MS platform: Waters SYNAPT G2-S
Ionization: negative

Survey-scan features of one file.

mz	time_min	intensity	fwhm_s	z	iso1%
193.815	0.71	1.8e3	5	-	-
158.846	0.71	1.3e3	6	-	-
287.053	0.71	9.8e2	8	-	-
407.095	0.71	9.2e2	4	-	-
140.012	0.71	8.8e2	9	-	-
200.805	0.71	4.7e2	4	-	-
368.056	0.71	4.6e2	6	-	-
183.963	0.72	3.8e3	5	-	-
227.023	0.72	3.3e3	3	-	-
381.109	0.72	3.0e3	4	-	-
433.973	0.72	2.8e3	4	-	-
343.994	0.72	2.2e3	5	-	-
396.016	0.72	2.1e3	6	-	-
87.009	0.72	1.9e3	4	-	-
168.043	0.72	1.9e3	5	-	-
154.018	0.72	1.9e3	7	-	-
462.091	0.72	1.8e3	3	-	-
106.981	0.72	1.7e3	6	-	-
78.959	0.72	1.7e3	8	-	-
324.093	0.72	1.7e3	5	-	-
152.996	0.72	1.6e3	8	-	-
622.954	0.72	1.5e3	5	-	-
665.170	0.72	1.4e3	3	-	-
307.072	0.72	1.3e3	6	-	-
181.029	0.72	1.3e3	4	-	-
80.965	0.72	1.3e3	8	-	-
344.018	0.72	1.1e3	4	-	-
122.976	0.72	1.1e3	3	-	-
503.116	0.72	9.2e2	9	-	-
302.054	0.72	9.0e2	8	-	-
212.023	0.72	9.0e2	3	-	-
242.034	0.72	8.0e2	5	-	-
153.998	0.72	4.1e2	3	-	-
418.111	0.74	3.9e3	5	-	-
132.030	0.74	3.2e3	6	-	-
377.085	0.74	2.9e3	5	-	-
178.018	0.74	2.8e3	7	-	-
475.958	0.74	2.7e3	5	-	-
196.028	0.74	2.5e3	6	-	-
127.051	0.74	2.2e3	7	-	-
290.088	0.74	2.0e3	6	-	-
466.123	0.74	1.9e3	5	-	-
208.985	0.74	1.8e3	5	-	-
240.018	0.74	1.5e3	5	-	-
101.025	0.74	1.4e3	5	-	-
477.955	0.74	1.3e3	6	-	-
119.035	0.74	1.2e3	7	-	-
75.009	0.74	1.1e3	5	-	-
226.039	0.74	9.2e2	7	-	-
217.030	0.74	7.2e2	5	-	-
342.048	0.74	5.9e2	5	-	-
493.929	0.74	5.6e2	5	-	-
284.044	0.74	4.2e2	5	-	-
168.027	0.77	4.1e3	8	-	-
315.024	0.77	3.2e3	6	-	-
105.019	0.77	2.2e3	5	-	-
292.058	0.77	1.7e3	6	-	-
379.085	0.77	1.7e3	5	-	-
179.056	0.77	1.6e3	6	-	-
477.993	0.77	8.5e2	5	-	-
220.082	0.77	7.3e2	7	-	-
254.033	0.77	6.7e2	5	-	-
115.004	0.79	2.9e3	5	-	-
288.975	0.79	1.4e3	5	-	-
304.061	0.79	1.4e3	6	-	-
174.040	0.79	1.1e3	5	-	-
182.046	0.79	1.1e3	4	-	-
129.020	0.79	1.1e3	6	-	-
596.944	0.79	1.1e3	5	-	-
280.012	0.79	1.0e3	5	-	-
170.046	0.79	9.2e2	6	-	-
194.013	0.79	8.8e2	5	-	-
315.079	0.79	7.9e2	5	-	-
272.088	0.79	7.7e2	5	-	-
120.013	0.79	4.8e2	6	-	-
268.050	0.79	4.8e2	5	-	-
307.084	0.80	1.2e3	3	-	-
235.039	0.80	1.1e3	9	-	-
142.051	0.80	9.3e2	6	-	-
163.040	0.80	8.8e2	4	-	-
247.045	0.82	3.4e3	4	-	-
146.983	0.82	2.5e3	5	-	-
216.050	0.82	2.3e3	5	-	-
280.042	0.82	2.1e3	4	-	-
118.051	0.82	1.5e3	8	-	-
104.036	0.82	8.6e2	7	-	-
307.114	0.82	6.8e2	8	-	-
241.091	0.82	5.9e2	9	-	-
269.025	0.84	3.1e3	3	-	-
215.054	0.84	2.2e3	6	-	-
88.041	0.84	2.1e3	5	-	-
111.020	0.84	1.3e3	11	-	-
428.960	0.85	3.3e3	5	-	-
376.948	0.85	3.0e3	4	-	-
198.050	0.85	2.8e3	4	-	-
308.960	0.85	2.6e3	4	-	-
116.072	0.85	2.1e3	6	-	-
191.994	0.85	2.0e3	4	-	-
496.948	0.85	1.9e3	5	-	-
216.031	0.85	1.8e3	10	-	-
612.857	0.85	1.4e3	5	-	-
156.028	0.85	1.3e3	3	-	-
680.844	0.85	1.2e3	5	-	-
460.909	0.85	1.1e3	4	-	-
171.028	0.85	9.5e2	4	-	-
238.932	0.85	8.9e2	11	-	-
392.921	0.85	8.2e2	4	-	-
352.005	0.85	6.1e2	8	-	-
222.049	0.85	5.5e2	7	-	-
240.973	0.85	5.1e2	4	-	-
512.922	0.87	2.9e3	4	-	-
444.934	0.87	2.6e3	5	-	-
580.909	0.87	2.2e3	5	-	-
596.882	0.87	2.1e3	5	-	-
528.896	0.87	1.8e3	5	-	-
648.896	0.87	1.8e3	4	-	-
184.059	0.87	1.7e3	8	-	-
664.870	0.87	1.4e3	5	-	-
732.858	0.87	1.4e3	5	-	-
900.777	0.87	1.4e3	4	1	48
816.818	0.87	1.3e3	5	-	-
748.830	0.87	1.2e3	5	-	-
1020.774	0.87	1.1e3	4	-	-
320.034	0.87	1.1e3	7	-	-
952.791	0.87	1.0e3	4	-	-
800.845	0.87	9.7e2	5	-	-
266.933	0.87	9.1e2	4	-	-
876.819	0.87	9.0e2	7	-	-
724.870	0.87	8.8e2	7	-	-
656.882	0.87	8.7e2	8	-	-
868.832	0.87	8.6e2	4	-	-
564.933	0.87	8.5e2	5	-	-
190.012	0.87	7.4e2	9	-	-
716.884	0.87	7.2e2	7	-	-
102.957	0.87	7.2e2	11	-	-
632.921	0.87	5.7e2	7	-	-
458.869	0.87	4.3e2	9	-	-
240.929	0.87	4.1e2	8	-	-
636.818	0.89	4.1e3	7	-	-
568.830	0.89	3.3e3	7	-	-
672.856	0.89	2.8e3	7	-	-
788.765	0.89	2.8e3	6	-	-
892.791	0.89	2.4e3	6	-	-
500.843	0.89	2.2e3	6	-	-
652.792	0.89	1.7e3	6	-	-
984.740	0.89	1.5e3	6	1	53
280.908	0.89	1.2e3	4	-	-
486.871	0.89	1.1e3	6	-	-
432.856	0.89	1.1e3	6	-	-
638.817	0.89	1.1e3	4	-	-
176.044	0.89	1.0e3	7	-	-
790.764	0.89	1.0e3	5	-	-
584.804	0.89	1.0e3	6	-	-
966.726	0.89	1.0e3	5	-	-
968.764	0.89	9.7e2	4	-	-
1120.713	0.89	9.1e2	6	-	-
1036.746	0.89	8.7e2	4	-	-
213.086	0.89	8.7e2	7	-	-
244.031	0.89	8.7e2	7	-	-
128.959	0.89	8.5e2	4	-	-
1078.732	0.89	7.8e2	4	-	-
312.018	0.89	7.2e2	6	-	-
1010.700	0.89	7.0e2	6	-	-
1170.678	0.89	6.9e2	6	-	-
956.689	0.89	6.8e2	5	-	-
388.020	0.89	6.7e2	9	-	-
173.105	0.89	6.2e2	8	-	-
944.801	0.89	6.1e2	6	-	-
1006.752	0.89	6.1e2	4	-	-
364.869	0.89	5.7e2	6	-	-
1040.745	0.89	5.6e2	4	-	-
380.006	0.89	4.5e2	6	-	-
222.961	0.89	4.4e2	8	-	-
539.968	0.89	3.7e2	7	-	-
840.778	0.91	4.0e3	6	1	19
924.739	0.91	3.7e3	6	-	-
908.766	0.91	3.5e3	6	1	24
824.804	0.91	3.2e3	6	-	-
348.895	0.91	3.2e3	7	-	-
856.752	0.91	3.2e3	6	1	21
976.752	0.91	3.0e3	6	1	25
992.726	0.91	2.9e3	6	-	-
1060.712	0.91	2.5e3	6	-	-
588.896	0.91	2.4e3	6	-	-
1044.738	0.91	2.2e3	6	1	29
1076.687	0.91	2.1e3	4	-	-
1128.701	0.91	2.1e3	4	1	52
1008.702	0.91	2.0e3	6	-	-
940.714	0.91	2.0e3	6	-	-
720.778	0.91	2.0e3	6	-	-
196.947	0.91	1.8e3	7	-	-
740.843	0.91	1.8e3	7	-	-
872.725	0.91	1.6e3	6	-	-
950.748	0.91	1.5e3	5	-	-
1196.685	0.91	1.5e3	4	-	-
960.779	0.91	1.4e3	6	-	-
808.831	0.91	1.4e3	6	-	-
804.739	0.91	1.4e3	6	-	-
570.830	0.91	1.2e3	6	-	-
1028.767	0.91	1.2e3	4	-	-
